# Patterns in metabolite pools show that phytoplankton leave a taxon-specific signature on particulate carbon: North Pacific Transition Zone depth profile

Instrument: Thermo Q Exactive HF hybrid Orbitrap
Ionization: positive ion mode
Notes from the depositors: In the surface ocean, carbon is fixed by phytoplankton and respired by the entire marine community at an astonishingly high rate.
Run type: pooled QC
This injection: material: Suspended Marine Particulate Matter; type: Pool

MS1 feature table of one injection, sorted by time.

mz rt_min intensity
340.944 15.23 4.3e4
195.121 15.23 4.2e4
103.956 15.25 2.4e5
165.102 15.25 3.4e4
237.911 15.28 2.8e5
94.546 15.28 1.2e5
266.977 15.28 6.9e4
251.985 15.28 4.6e4
95.049 15.28 3.2e4
227.524 15.28 3.1e4
218.975 15.30 1.9e5
153.102 15.30 3.2e4
204.995 15.31 2.4e5
213.094 15.33 6.3e4
189.160 15.34 1.6e5
149.117 15.34 3.8e4
223.097 15.36 3.8e4
180.113 15.36 3.5e4
354.940 15.39 8.0e4
312.910 15.39 5.4e4
95.049 15.40 3.1e4
158.154 15.45 5.5e4
279.159 15.45 5.3e4
213.094 15.47 6.5e4
152.128 15.47 4.1e4
94.546 15.48 1.2e5
163.075 15.50 6.1e4
356.938 15.51 4.4e4
399.911 15.54 5.5e4
400.244 15.56 1.7e5
397.912 15.56 6.1e4
190.050 15.56 4.2e4
148.060 15.56 3.9e4
123.055 15.57 4.4e4
74.072 15.57 4.4e4
143.004 15.57 3.4e4
702.859 15.57 3.4e4
384.221 15.61 3.6e4
255.085 15.61 3.2e4
96.064 15.62 8.8e4
